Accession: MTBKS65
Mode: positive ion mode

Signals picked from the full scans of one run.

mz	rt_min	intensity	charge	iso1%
235.180	49.45	5.7e5	-	-
726.344	49.45	5.9e4	1	46
308.000	49.51	3.5e4	-	-
380.032	49.54	2.1e5	-	-
378.035	49.63	8.0e5	-	-
381.035	49.63	4.6e4	-	-
235.165	49.69	4.2e4	-	-
1140.657	49.74	1.0e5	-	-
235.180	49.77	5.7e5	1	22
380.032	49.80	2.3e5	-	-
308.000	49.83	3.4e4	-	-
235.180	49.86	6.3e5	-	-
235.165	49.89	4.5e4	-	-
540.946	49.95	5.7e4	-	-
764.531	50.04	3.4e5	1	54
380.032	50.04	2.3e5	-	-
378.035	50.08	7.6e5	-	-
235.180	50.08	6.2e5	1	22
377.041	50.08	1.5e5	-	-
1355.779	50.08	5.0e4	1	91
585.451	50.10	2.1e5	1	38
769.486	50.10	9.4e4	1	44
747.505	50.10	9.0e4	1	42
764.492	50.13	5.6e4	1	59
764.515	50.13	5.5e4	1	50
236.184	50.16	1.4e5	-	-
1183.665	50.19	3.7e4	2	112
1065.638	50.22	5.4e4	-	-
380.032	50.25	2.3e5	-	-
378.035	50.28	8.0e5	-	-
309.997	50.28	3.3e4	-	-
380.032	50.41	2.3e5	-	-
308.000	50.44	3.9e4	-	-
188.019	50.44	3.2e4	-	-
381.035	50.50	5.2e4	-	-
1176.696	50.59	3.9e4	-	-
1341.840	50.59	3.4e4	-	-
629.193	50.59	3.0e4	-	-
235.180	50.62	5.8e5	-	-
1464.121	50.62	4.5e4	1	116
188.019	50.62	3.0e4	-	-
366.272	50.65	3.9e4	-	-
754.544	50.65	3.8e4	-	-
1066.641	50.65	3.5e4	-	-
732.562	50.68	1.1e6	1	41
378.035	50.68	7.8e5	-	-
380.032	50.71	2.3e5	-	-
1340.837	50.71	4.5e4	-	-
366.282	50.71	3.9e4	2	31
1176.195	50.78	3.0e4	1	103
377.041	50.81	1.5e5	-	-
235.180	50.93	6.6e5	-	-
308.000	50.93	4.3e4	-	-
188.019	50.93	3.2e4	-	-
378.035	50.96	8.7e5	1	14
377.041	50.96	1.6e5	-	-
382.029	50.96	4.2e4	-	-
736.491	50.96	3.1e4	-	-
236.184	51.02	1.4e5	-	-
628.194	51.13	7.3e4	-	-
609.302	51.13	3.4e4	-	-
380.027	51.19	3.7e4	-	-
378.035	51.25	8.9e5	-	-
308.001	51.25	4.2e4	-	-
377.041	51.28	1.7e5	-	-
309.998	51.28	3.3e4	-	-
768.563	51.32	1.2e5	1	46
188.019	51.32	3.7e4	-	-
377.041	51.44	1.6e5	1	6
382.029	51.50	3.7e4	-	-
540.947	51.50	3.1e4	-	-
366.272	51.50	3.1e4	2	46
732.593	51.53	3.6e4	-	-
381.035	51.56	5.4e4	1	14
1014.499	51.56	3.1e4	-	-
732.562	51.59	9.5e5	1	41
1464.120	51.59	4.6e4	1	98
1341.840	51.59	3.7e4	-	-
366.282	51.59	3.6e4	-	-
732.529	51.62	1.3e5	1	35
609.270	51.65	5.3e4	1	31
378.035	51.71	8.6e5	-	-
1176.194	51.71	3.2e4	2	152
1340.837	51.74	4.8e4	-	-
380.032	51.77	2.6e5	-	-
188.019	51.77	3.7e4	-	-
308.000	51.80	4.8e4	-	-
309.997	51.80	3.8e4	-	-
382.029	51.83	3.7e4	-	-
754.545	51.86	4.3e4	-	-
235.180	51.89	6.7e5	-	-
309.997	51.89	3.7e4	-	-
308.000	51.92	5.0e4	-	-
540.612	51.92	4.1e4	-	-
643.588	51.92	4.0e4	-	-
666.603	51.92	3.5e4	1	50
1123.605	52.03	1.4e5	1	61
391.284	52.03	9.4e4	-	-
1125.686	52.06	2.8e5	-	-
1123.534	52.06	3.2e4	-	-
